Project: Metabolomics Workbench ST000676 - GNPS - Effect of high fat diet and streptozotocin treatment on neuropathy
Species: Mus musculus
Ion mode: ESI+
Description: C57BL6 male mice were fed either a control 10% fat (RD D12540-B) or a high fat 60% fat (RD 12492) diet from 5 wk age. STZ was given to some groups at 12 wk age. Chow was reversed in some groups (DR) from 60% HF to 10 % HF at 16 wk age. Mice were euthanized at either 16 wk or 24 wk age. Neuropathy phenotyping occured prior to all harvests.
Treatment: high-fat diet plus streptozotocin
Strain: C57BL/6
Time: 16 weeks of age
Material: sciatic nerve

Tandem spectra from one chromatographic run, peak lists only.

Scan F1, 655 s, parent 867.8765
mz:580.5374 rel:100; mz:579.5336 rel:77; mz:253.2529 rel:4; mz:865.0522 rel:4; mz:582.1191 rel:3; mz:578.6883 rel:3; mz:594.5532 rel:2; mz:254.2560 rel:2; mz:566.5236 rel:2; mz:327.2894 rel:2; mz:577.6887 rel:1; mz:593.5505 rel:1

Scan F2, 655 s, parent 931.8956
mz:632.5695 rel:100; mz:604.5381 rel:57; mz:631.5665 rel:55; mz:634.5851 rel:51; mz:630.5547 rel:46; mz:602.5230 rel:39; mz:603.5350 rel:33; mz:633.5826 rel:26; mz:914.8253 rel:25; mz:629.5506 rel:23; mz:601.5194 rel:22; mz:606.5536 rel:21; mz:605.5499 rel:12; mz:658.5839 rel:5

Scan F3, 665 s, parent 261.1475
mz:159.0203 rel:100; mz:98.9751 rel:58; mz:242.9771 rel:49; mz:59.0625 rel:33; mz:98.9704 rel:21; mz:156.9809 rel:13; mz:139.9988 rel:13; mz:99.9766 rel:11

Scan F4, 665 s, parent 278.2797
mz:149.0221 rel:100; mz:158.0106 rel:33; mz:205.0844 rel:19; mz:98.9749 rel:12; mz:121.0277 rel:7; mz:218.0696 rel:5; mz:123.0772 rel:4; mz:218.0333 rel:3; mz:261.2408 rel:2; mz:93.0333 rel:2; mz:260.1594 rel:2; mz:217.0450 rel:2; mz:57.0708 rel:2; mz:164.1079 rel:1

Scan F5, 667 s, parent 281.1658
mz:151.0276 rel:100; mz:150.0262 rel:83; mz:149.0234 rel:54; mz:281.1656 rel:20; mz:207.0927 rel:18; mz:206.0884 rel:6; mz:122.0306 rel:5; mz:121.0294 rel:4; mz:205.0876 rel:4; mz:123.0341 rel:3; mz:94.0359 rel:2; mz:57.0726 rel:1; mz:93.0345 rel:1; mz:65.0394 rel:1

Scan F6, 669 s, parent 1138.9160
mz:1138.9165 rel:100; mz:502.2907 rel:33; mz:752.5569 rel:21; mz:459.2495 rel:3; mz:856.7376 rel:1

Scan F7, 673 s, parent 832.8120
mz:832.8153 rel:100; mz:535.5459 rel:48; mz:559.5437 rel:26; mz:561.5632 rel:11; mz:774.5433 rel:5; mz:184.0729 rel:4; mz:559.5761 rel:3; mz:691.6700 rel:3; mz:533.5316 rel:3; mz:589.5946 rel:3; mz:745.4912 rel:2; mz:533.5015 rel:2; mz:745.4395 rel:2; mz:263.2310 rel:2

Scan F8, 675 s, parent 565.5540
mz:565.5565 rel:100; mz:310.3042 rel:10; mz:282.2831 rel:7; mz:299.2956 rel:3; mz:548.4009 rel:3; mz:286.1664 rel:2; mz:71.0901 rel:1

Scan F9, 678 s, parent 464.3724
mz:464.3780 rel:100; mz:74.0979 rel:64; mz:429.1037 rel:3; mz:88.1106 rel:2

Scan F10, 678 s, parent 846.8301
mz:575.5006 rel:100; mz:661.6138 rel:63; mz:549.4872 rel:55; mz:573.4870 rel:51; mz:547.4713 rel:37; mz:549.5603 rel:35; mz:601.5233 rel:25; mz:788.6154 rel:21; mz:575.5751 rel:20; mz:573.5559 rel:17; mz:829.7224 rel:16; mz:184.0719 rel:13; mz:547.5419 rel:12; mz:574.4906 rel:6

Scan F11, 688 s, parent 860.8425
mz:860.8332 rel:100; mz:563.5753 rel:19; mz:561.5563 rel:18; mz:589.5883 rel:13; mz:587.5764 rel:13; mz:675.6215 rel:12; mz:563.5029 rel:5; mz:587.5027 rel:3; mz:843.8311 rel:3; mz:561.4913 rel:2; mz:533.5226 rel:2; mz:559.5500 rel:2; mz:575.4886 rel:2; mz:575.5204 rel:2

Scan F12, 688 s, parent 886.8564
mz:886.8577 rel:100; mz:589.5889 rel:49; mz:587.5764 rel:28; mz:184.0727 rel:15; mz:869.8242 rel:9; mz:589.5150 rel:8; mz:601.5217 rel:7; mz:587.5021 rel:5; mz:869.7657 rel:2; mz:851.8616 rel:2; mz:615.5900 rel:2; mz:701.6376 rel:2; mz:869.7446 rel:2

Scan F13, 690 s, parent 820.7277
mz:820.7383 rel:100; mz:549.4850 rel:22; mz:547.4742 rel:19; mz:575.4993 rel:13; mz:523.4708 rel:8; mz:521.4505 rel:6; mz:762.5933 rel:5; mz:803.8491 rel:2; mz:785.6625 rel:2; mz:743.6355 rel:2; mz:184.0719 rel:1; mz:803.6927 rel:1; mz:603.5339 rel:1; mz:818.1332 rel:1

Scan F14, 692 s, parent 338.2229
mz:338.2242 rel:100; mz:59.0624 rel:54; mz:60.0821 rel:23; mz:321.3122 rel:12; mz:60.0655 rel:10; mz:149.0236 rel:6; mz:303.3095 rel:5; mz:279.1602 rel:5; mz:321.2261 rel:4; mz:256.2705 rel:3; mz:88.1128 rel:3; mz:83.0860 rel:2; mz:69.0700 rel:2; mz:246.1874 rel:2

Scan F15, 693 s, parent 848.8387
mz:575.5032 rel:100; mz:549.4872 rel:46; mz:577.5175 rel:40; mz:551.5006 rel:30; mz:577.5910 rel:13; mz:575.5737 rel:10; mz:549.5580 rel:9; mz:603.5345 rel:9; mz:663.6237 rel:4; mz:831.7424 rel:4; mz:533.5287 rel:3; mz:576.5126 rel:2; mz:519.5150 rel:2; mz:589.5937 rel:2

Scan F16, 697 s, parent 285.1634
mz:285.1662 rel:100; mz:226.9938 rel:39; mz:229.1060 rel:30; mz:155.0290 rel:18; mz:181.0212 rel:12; mz:173.0510 rel:8; mz:224.9745 rel:5; mz:142.0958 rel:5; mz:183.9711 rel:4; mz:164.9993 rel:4; mz:241.0013 rel:4; mz:201.1256 rel:3; mz:181.0087 rel:3; mz:226.1071 rel:1

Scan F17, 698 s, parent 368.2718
mz:88.1123 rel:100; mz:368.2675 rel:80; mz:89.1154 rel:55; mz:90.1185 rel:11; mz:323.3092 rel:7; mz:199.9679 rel:4; mz:102.1240 rel:3; mz:102.0858 rel:3; mz:149.0190 rel:1; mz:333.9839 rel:1; mz:74.0952 rel:1; mz:351.2256 rel:1; mz:333.2784 rel:1

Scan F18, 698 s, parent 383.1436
mz:301.1395 rel:100; mz:383.1459 rel:12; mz:102.1281 rel:1; mz:104.9924 rel:1

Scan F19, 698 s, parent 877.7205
mz:578.5201 rel:100; mz:604.5375 rel:60; mz:577.5205 rel:56; mz:603.5300 rel:30; mz:576.5093 rel:8; mz:575.5051 rel:5; mz:860.7854 rel:5; mz:580.5385 rel:5; mz:606.5518 rel:4; mz:579.5334 rel:3; mz:692.6490 rel:3; mz:597.4872 rel:2; mz:595.4746 rel:2

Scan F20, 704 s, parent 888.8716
mz:888.8707 rel:100; mz:589.5899 rel:25; mz:617.6238 rel:20; mz:589.5182 rel:14; mz:591.6086 rel:8; mz:591.5364 rel:7; mz:603.5314 rel:6; mz:703.6535 rel:5; mz:561.5580 rel:5; mz:601.5240 rel:4; mz:533.5278 rel:4; mz:801.5378 rel:3; mz:559.5466 rel:2; mz:587.5745 rel:2

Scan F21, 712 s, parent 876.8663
mz:577.5189 rel:100; mz:603.5342 rel:63; mz:605.6226 rel:8; mz:575.5037 rel:7; mz:579.5301 rel:7; mz:576.5067 rel:6; mz:859.7740 rel:5; mz:691.6512 rel:5; mz:602.5212 rel:4; mz:578.5223 rel:4; mz:605.5466 rel:3; mz:533.5309 rel:2; mz:547.5465 rel:2; mz:604.5406 rel:1

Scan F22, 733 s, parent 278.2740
mz:149.0229 rel:100; mz:158.0121 rel:36; mz:205.0856 rel:26; mz:98.9757 rel:15; mz:218.0726 rel:6; mz:121.0284 rel:4; mz:243.1245 rel:3; mz:218.0377 rel:2; mz:261.2422 rel:2; mz:104.9923 rel:2; mz:261.1296 rel:1
